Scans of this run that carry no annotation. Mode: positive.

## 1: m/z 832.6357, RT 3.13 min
133.081;97
177.108;83
184.073;445
301.138;61
309.188;62
313.309;63
339.298;98
357.339;151
445.187;75
487.227;205
553.247;63
554.253;156
691.521;140
796.515;75
814.451;101
814.512;273
814.539;446
814.573;188
814.598;224
815.614;1121
832.626;10000

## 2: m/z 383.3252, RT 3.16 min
81.070;125
157.097;88
161.131;62
211.148;68
247.237;71
253.193;114
273.258;375
291.267;424
301.141;2976
309.212;178
323.226;3059
324.236;107
341.229;99
365.309;372
383.329;10000

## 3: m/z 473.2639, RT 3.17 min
59.062;1161
88.111;1051
208.952;72
209.050;72
209.116;54
237.108;58
267.136;82
301.142;396
309.214;132
413.251;76
413.270;566
414.265;102
415.257;102
438.273;79
438.355;105
455.241;127
455.382;53
456.354;80
471.756;81
473.264;10000

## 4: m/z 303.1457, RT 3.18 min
59.064;435
268.206;309
286.213;532
303.146;10000

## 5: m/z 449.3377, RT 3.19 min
59.062;3279
104.992;930
307.254;596
307.274;227
315.228;633
325.257;234
367.283;8901
389.251;1676
389.266;1721
403.402;195
407.260;458
414.324;792
432.342;202
449.337;10000

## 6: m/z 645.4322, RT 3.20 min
301.141;10000
361.150;254
367.280;1484
460.280;358
585.398;539
610.371;220

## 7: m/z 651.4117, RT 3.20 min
59.060;131
266.175;223
307.245;419
367.281;1713
381.271;67
399.296;1439
591.524;249
633.528;430
633.575;387
634.334;387
651.410;10000

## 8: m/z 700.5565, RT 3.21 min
89.058;72
133.083;220
177.115;66
313.314;65
356.290;94
459.299;141
639.516;92
659.292;2118
683.525;1000
683.552;157
683.577;57
700.557;10000

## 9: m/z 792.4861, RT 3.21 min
184.073;3549
222.177;329
410.313;894
447.251;2100
486.363;6811
486.388;973
491.332;1468
732.543;1194
774.554;10000
789.990;1860

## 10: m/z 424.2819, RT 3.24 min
237.148;2598
265.145;309
265.186;241
266.154;520
310.142;304
315.274;235
323.226;10000
341.245;202
364.254;503
378.273;212
383.251;1420
383.287;570
424.281;6870

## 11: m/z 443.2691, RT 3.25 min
309.210;2732
323.225;10000
324.225;249
383.246;2301
443.268;3140

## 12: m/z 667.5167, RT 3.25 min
301.141;128
309.208;1112
323.224;2014
383.224;75
383.248;287
415.280;75
605.583;65
607.498;1993
667.519;10000

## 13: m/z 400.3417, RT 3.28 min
59.067;213
69.068;287
81.069;556
88.113;978
95.084;911
97.065;341
97.101;443
105.072;213
121.104;457
133.099;695
135.122;201
147.118;611
151.151;340
161.136;966
165.161;356
175.018;366
175.111;366
175.147;870
205.190;594
207.213;1145
209.184;800
221.187;309
273.257;5552
291.268;10000
291.293;708
309.287;486
311.295;488
319.334;247
340.015;255
365.272;264
365.308;6196
382.299;676
382.323;1285
383.198;1083
383.317;7930
400.337;7847

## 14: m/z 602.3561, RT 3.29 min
166.029;424
219.181;75
324.201;274
363.220;193
439.202;319
439.350;106
464.284;327
482.229;1113
542.315;472
567.052;482
602.356;10000

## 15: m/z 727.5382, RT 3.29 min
184.070;469
309.211;999
323.228;3584
383.249;1112
443.264;2280
443.285;914
607.469;235
607.501;5376
664.423;955
664.451;955
667.522;10000
667.584;383
668.417;511
710.430;922
727.530;3274

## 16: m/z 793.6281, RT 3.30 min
136.042;270
220.169;274
221.174;1560
250.178;1078
266.174;596
294.169;312
362.307;649
391.279;319
408.299;10000
793.631;4165

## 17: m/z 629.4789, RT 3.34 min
59.062;510
184.068;2502
185.076;301
219.180;983
223.064;1322
250.177;700
279.154;1109
285.155;374
294.160;1266
294.177;3037
301.155;1537
351.089;2489
351.280;415
355.060;417
356.078;4177
371.078;1705
371.102;426
372.103;2135
414.255;450
465.218;477
567.251;527
567.295;527
569.184;2112
569.284;528
569.336;1056
629.471;10000

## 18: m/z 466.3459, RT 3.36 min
59.062;3049
136.042;215
323.219;255
324.236;327
365.215;189
406.231;637
408.296;4929
431.306;245
449.386;240
466.351;10000

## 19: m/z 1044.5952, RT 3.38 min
136.041;358
273.257;210
391.285;354
408.292;8989
581.278;309
637.327;10000
654.330;2902
659.311;252

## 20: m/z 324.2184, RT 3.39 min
84.082;525
88.110;143
112.047;242
123.083;254
149.022;3972
181.099;411
205.083;929
205.099;219
224.134;457
240.085;237
279.162;1921
282.186;128
289.148;519
306.246;534
324.217;10000

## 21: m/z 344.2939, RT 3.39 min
91.054;266
98.984;652
152.064;270
174.992;314
201.161;297
215.032;491
215.181;474
233.038;511
284.292;494
291.048;381
295.226;336
303.145;607
327.014;1373
327.078;10000
327.206;656
327.286;202
344.298;1927

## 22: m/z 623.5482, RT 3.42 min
59.063;1716
212.173;188
230.172;686
233.087;66
301.151;224
336.322;536
345.322;80
563.199;204
563.233;409
563.304;358
563.326;460
563.345;307
565.499;1104
623.550;10000

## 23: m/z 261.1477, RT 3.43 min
98.974;10000
99.980;3582
140.001;5147
141.001;1215
158.997;6774
159.999;7442
160.037;1942
200.022;1447
243.136;2394
261.151;3309

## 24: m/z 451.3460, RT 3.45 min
59.063;2289
60.063;599
60.070;86
60.081;342
88.110;389
290.977;377
301.140;383
349.264;206
350.241;724
350.259;798
393.284;657
410.251;224
410.275;336
451.350;10000

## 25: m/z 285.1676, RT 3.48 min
57.072;189
59.063;669
88.111;179
98.980;356
100.040;286
131.091;218
133.105;289
135.114;388
141.101;156
142.081;582
142.091;540
155.030;2092
155.141;238
165.010;490
168.097;309
175.143;252
181.014;1524
183.949;259
184.075;194
184.090;291
184.101;485
184.146;194
201.125;608
201.163;270
224.940;715
225.162;215
226.994;574
229.100;577
243.118;464
243.142;910
265.253;155
267.175;156
267.196;526
268.118;468
268.195;234
285.168;10000

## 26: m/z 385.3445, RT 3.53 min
59.062;1958
60.064;71
81.067;83
119.089;400
121.098;202
187.155;251
199.155;388
201.156;390
203.186;261
213.157;402
259.235;591
273.259;606
297.305;632
302.149;478
324.327;825
367.321;1054
367.343;1281
385.349;10000

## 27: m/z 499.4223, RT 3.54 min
59.061;1510
373.974;1329
413.252;2639
439.231;640
446.363;3228
464.376;1647
464.407;329
499.425;10000

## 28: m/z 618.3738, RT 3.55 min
88.110;1251
558.385;565
618.382;10000

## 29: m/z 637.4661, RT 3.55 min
89.060;153
133.083;281
177.114;442
221.141;394
337.022;513
353.217;166
385.368;202
393.081;467
449.141;436
469.121;191
491.448;130
502.833;330
525.169;641
525.193;573
577.220;212
577.275;141
581.239;2862
581.275;248
619.526;293
620.422;147
628.956;1181
635.446;297
637.467;10000

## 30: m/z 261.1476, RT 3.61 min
54.986;1484
98.975;10000
99.977;2001
141.010;5545
158.992;5049
159.031;3364
159.122;2524
159.999;9825
160.039;844
180.181;3581
261.145;6392

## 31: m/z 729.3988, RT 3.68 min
59.063;217
184.070;142
338.966;110
413.268;52
420.216;97
451.356;146
455.240;73
476.266;168
603.199;84
649.139;175
669.200;66
669.240;66
694.427;90
711.186;91
712.493;91
712.561;91
729.397;10000

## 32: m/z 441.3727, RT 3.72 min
59.064;167
109.098;124
123.116;219
145.101;71
149.144;145
153.120;98
171.119;103
187.152;297
201.174;56
213.166;231
215.185;174
231.177;360
245.194;371
337.287;145
355.304;149
381.124;308
381.289;308
383.294;77
383.317;464
423.366;1370
423.381;203
423.408;163
424.343;406
441.367;10000

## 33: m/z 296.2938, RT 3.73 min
121.027;333
149.023;10000
205.086;1405
279.158;1613

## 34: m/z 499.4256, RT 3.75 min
59.062;3137
157.099;222
439.259;248
464.383;510
499.428;10000

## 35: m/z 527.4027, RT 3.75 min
59.061;99
89.060;243
131.061;111
133.089;637
133.096;286
177.107;385
221.137;670
341.345;1071
363.061;123
377.805;250
381.346;189
384.229;185
392.761;574
399.823;257
414.277;131
509.466;291
518.889;3928
520.344;220
527.404;10000

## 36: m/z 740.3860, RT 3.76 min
88.112;8777
184.068;10000
413.256;1199
413.284;8991
414.272;9600
522.268;1348
599.488;6498

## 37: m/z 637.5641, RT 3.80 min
59.061;659
226.179;473
244.193;1256
251.179;171
301.144;623
336.326;1045
358.376;187
359.315;715
359.371;332
393.085;107
393.128;320
413.262;164
517.359;429
525.177;1039
555.332;190
577.219;583
579.510;368
581.244;3344
628.972;270
635.280;68
637.563;10000

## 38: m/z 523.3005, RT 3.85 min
59.064;580
115.062;368
117.071;4954
129.074;234
132.139;2566
133.142;792
185.083;654
195.125;192
221.129;1633
221.142;374
311.293;1696
311.304;787
312.294;1841
312.308;404
325.190;743
325.210;371
374.996;532
401.256;1376
460.990;147
463.292;148
463.305;443
506.417;2576
523.303;10000

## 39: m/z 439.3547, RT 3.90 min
59.064;218
71.084;239
89.057;153
102.130;316
109.099;169
133.082;374
147.115;147
173.043;160
239.145;188
243.159;253
286.181;137
395.061;322
398.303;647
421.346;333
422.318;167
422.337;83
430.834;1304
439.357;10000

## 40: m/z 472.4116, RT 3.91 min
59.063;2961
102.128;869
157.090;201
171.112;189
185.084;131
194.087;201
301.140;585
302.140;168
371.312;186
409.333;195
413.262;6494
414.265;2386
414.291;523
437.365;403
455.333;1199
455.361;617
472.409;10000

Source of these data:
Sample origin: Homo sapiens
Genotype: TM6SF2 wild type overexpression
Treatment: BSA-oleic acid
Material: cells
Method: positive mode QTOF
Dose: 200 uM
Strain: HuH-7_Lok
Medium: delipidated serum DMEM
Time: 24 hours
Dataset: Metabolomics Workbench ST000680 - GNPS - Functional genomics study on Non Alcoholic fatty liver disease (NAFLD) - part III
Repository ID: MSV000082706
